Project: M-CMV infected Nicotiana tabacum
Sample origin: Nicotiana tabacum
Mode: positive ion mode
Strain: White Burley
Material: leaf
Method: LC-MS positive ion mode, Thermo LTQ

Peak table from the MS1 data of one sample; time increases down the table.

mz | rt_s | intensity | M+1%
251.8 | 34 | 7.4e4 | -
218.8 | 34 | 7.3e5 | -
133.0 | 34 | 2.4e5 | -
219.9 | 34 | 2.1e5 | -
235.8 | 34 | 1.9e5 | -
249.9 | 34 | 1.8e5 | -
156.1 | 34 | 1.8e5 | -
152.8 | 35 | 1.2e6 | 5
184.6 | 35 | 7.6e5 | -
156.7 | 35 | 4.0e5 | -
178.8 | 35 | 2.6e5 | -
248.8 | 35 | 1.9e5 | -
278.1 | 35 | 8.7e4 | -
250.7 | 35 | 3.4e5 | -
89.1 | 35 | 2.8e5 | -
236.8 | 35 | 1.5e5 | 19
216.9 | 35 | 7.3e4 | -
589.1 | 36 | 7.0e4 | -
186.8 | 37 | 8.6e4 | -
321.0 | 38 | 1.2e5 | -
504.7 | 38 | 9.2e4 | -
404.8 | 38 | 8.9e4 | -
488.8 | 38 | 7.2e4 | -
168.8 | 38 | 1.4e6 | -
206.9 | 38 | 1.0e6 | -
290.9 | 38 | 8.7e5 | -
374.7 | 38 | 5.1e5 | -
542.7 | 38 | 4.7e5 | 16
458.7 | 38 | 3.2e5 | 18
626.6 | 38 | 2.1e5 | -
112.0 | 38 | 1.0e5 | -
548.8 | 38 | 7.2e4 | -
376.9 | 38 | 2.5e5 | -
460.9 | 38 | 2.0e5 | 14
84.9 | 38 | 1.5e5 | -
628.8 | 38 | 1.4e5 | 35
164.1 | 38 | 1.2e5 | -
534.8 | 38 | 1.1e5 | -
532.8 | 38 | 8.2e4 | -
628.2 | 38 | 8.1e4 | -
618.9 | 38 | 7.9e4 | -
209.0 | 39 | 5.7e5 | -
325.3 | 39 | 1.7e5 | 18
213.2 | 39 | 1.7e5 | -
112.9 | 39 | 1.4e5 | -
237.3 | 39 | 1.4e5 | -
196.9 | 39 | 9.2e4 | -
189.2 | 39 | 8.8e4 | -
536.8 | 39 | 8.2e4 | -
280.8 | 39 | 8.1e4 | -
114.9 | 39 | 8.0e4 | -
175.1 | 39 | 2.2e6 | 8
171.0 | 39 | 1.1e6 | -
185.1 | 39 | 1.0e6 | 7
265.0 | 39 | 6.2e5 | 11
156.1 | 39 | 3.0e5 | -
399.2 | 39 | 1.3e5 | -
302.3 | 39 | 9.0e4 | -
173.1 | 39 | 8.2e4 | -
194.1 | 39 | 8.1e4 | -
147.0 | 39 | 3.2e7 | -
133.1 | 39 | 5.8e6 | 15
278.9 | 39 | 8.5e5 | -
225.0 | 39 | 4.6e5 | 11
90.0 | 39 | 3.3e5 | -
149.1 | 39 | 2.5e5 | -
278.2 | 39 | 1.7e5 | -
184.0 | 39 | 9.4e4 | -
104.0 | 40 | 4.0e6 | 6
292.9 | 40 | 3.2e6 | 10
584.7 | 40 | 2.4e5 | 24
130.0 | 40 | 1.1e5 | -
120.0 | 41 | 9.9e5 | 6
170.0 | 41 | 4.3e5 | -
201.9 | 41 | 2.0e5 | -
307.1 | 41 | 1.7e5 | 14
188.0 | 41 | 1.4e5 | -
339.2 | 41 | 8.2e4 | -
148.0 | 41 | 2.2e6 | -
84.0 | 41 | 2.1e5 | -
357.1 | 41 | 1.5e5 | 21
290.9 | 41 | 8.2e4 | -
356.2 | 41 | 8.1e4 | -
411.4 | 42 | 3.4e5 | 23
204.2 | 42 | 1.4e5 | -
187.2 | 42 | 8.6e4 | -
375.1 | 42 | 7.2e4 | -
205.1 | 42 | 8.4e5 | 17
163.0 | 42 | 3.4e5 | -
169.1 | 42 | 2.5e5 | -
176.1 | 42 | 2.2e5 | -
265.1 | 42 | 1.1e5 | -
145.1 | 42 | 9.0e4 | -
177.1 | 42 | 8.8e4 | -
198.0 | 42 | 5.5e5 | 9
309.2 | 42 | 1.8e5 | 22
159.1 | 43 | 1.6e5 | -
181.1 | 43 | 7.2e4 | -
118.0 | 43 | 5.6e5 | 8
137.0 | 43 | 1.6e5 | -
